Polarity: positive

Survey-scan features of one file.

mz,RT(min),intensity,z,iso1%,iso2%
142.972,3.39,1.1e1,-,-,-
155.004,3.40,2.9e1,-,-,-
743.216,3.40,7.1e0,-,-,-
182.988,3.42,1.2e1,-,-,-
159.982,3.42,6.9e0,-,-,-
105.966,3.43,4.1e0,-,-,-
128.957,3.44,3.9e1,-,-,-
121.125,3.45,4.1e0,-,-,-
111.992,3.47,1.1e1,-,-,-
201.016,3.48,1.9e1,-,-,-
153.020,3.48,6.1e0,-,-,-
130.972,3.48,3.4e1,-,-,-
111.023,3.49,2.9e1,-,-,-
186.964,3.49,2.2e1,-,-,-
100.512,3.49,1.2e1,-,-,-
184.977,3.49,6.1e0,-,-,-
473.292,3.51,5.1e0,-,-,-
347.150,3.55,3.2e1,-,-,-
149.961,3.56,6.1e0,-,-,-
377.200,3.57,5.0e0,-,-,-
728.190,3.57,4.1e0,-,-,-
438.196,3.58,2.2e1,1,18,-
139.995,3.58,5.1e0,-,-,-
158.010,3.59,8.1e0,-,-,-
186.970,3.59,2.2e1,-,-,-
681.098,3.59,1.1e1,-,-,-
338.554,3.59,1.1e1,-,-,-
680.079,3.60,2.4e1,-,-,-
607.110,3.60,8.1e0,-,-,-
635.070,3.62,1.7e1,-,-,-
111.521,3.63,4.1e0,-,-,-
159.975,3.64,7.1e0,-,-,-
468.040,3.64,1.4e1,-,-,-
437.184,3.64,1.4e1,-,-,-
142.978,3.65,1.4e1,-,-,-
773.223,3.70,1.1e1,-,-,-
110.023,3.70,1.1e1,-,-,-
155.007,3.70,3.6e1,-,-,-
743.212,3.70,2.0e1,-,-,-
112.020,3.70,1.1e1,-,-,-
114.975,3.72,7.1e0,-,-,-
107.080,3.72,5.1e0,-,-,-
186.965,3.73,2.5e1,-,-,-
100.508,3.73,7.1e0,-,-,-
111.526,3.73,5.1e0,-,-,-
117.936,3.73,4.1e0,-,-,-
158.011,3.75,9.1e0,-,-,-
201.010,3.75,2.1e1,-,-,-
111.981,3.75,1.2e1,-,-,-
102.016,3.76,7.1e0,-,-,-
924.133,3.79,2.4e1,-,-,-
724.078,3.79,2.1e1,-,-,-
587.444,3.79,6.1e0,-,-,-
1199.280,3.79,5.1e0,-,-,-
1794.384,3.80,2.0e1,-,-,-
1246.205,3.80,1.0e1,-,-,-
636.085,3.81,2.0e1,-,-,-
544.063,3.81,5.1e0,-,-,-
629.141,3.82,1.4e1,-,-,-
338.059,3.82,9.1e0,-,-,-
599.609,3.82,6.1e0,-,-,-
406.172,3.83,3.6e1,-,-,-
169.987,3.84,1.3e1,-,-,-
158.010,3.85,1.3e1,-,-,-
1216.225,3.85,1.2e1,-,-,-
544.031,3.85,6.1e0,-,-,-
634.079,3.86,4.3e1,-,-,-
100.514,3.86,7.1e0,-,-,-
1161.315,3.87,3.1e1,-,-,-
407.164,3.87,8.1e0,-,-,-
637.157,3.87,7.1e0,-,-,-
593.123,3.88,1.1e1,-,-,-
618.090,3.90,1.6e1,-,-,-
149.958,3.90,4.1e0,-,-,-
112.023,3.91,1.1e1,-,-,-
663.077,3.92,8.1e0,-,-,-
158.000,3.92,7.5e0,-,-,-
633.140,3.92,1.6e1,-,-,-
102.097,3.93,2.9e1,-,-,-
406.172,3.93,1.9e1,-,-,-
110.022,3.93,1.1e1,-,-,-
666.091,3.94,1.9e1,-,-,-
215.135,3.94,8.7e0,-,-,-
155.008,3.95,2.8e1,-,-,-
115.969,3.95,1.1e1,-,-,-
102.016,3.96,6.1e0,-,-,-
392.182,3.97,4.1e0,-,-,-
114.976,3.98,1.2e1,-,-,-
175.153,3.99,2.2e1,-,-,-
143.960,3.99,6.1e0,-,-,-
128.956,4.00,3.6e1,-,-,-
186.968,4.01,2.8e1,-,-,-
582.160,4.01,2.6e1,-,-,-
111.986,4.01,1.6e1,-,-,-
102.097,4.02,2.8e1,-,-,-
115.972,4.03,1.5e1,-,-,-
158.008,4.03,9.1e0,-,-,-
113.020,4.03,4.1e0,-,-,-
201.014,4.04,2.2e1,-,-,-
112.963,4.04,5.9e0,-,-,-
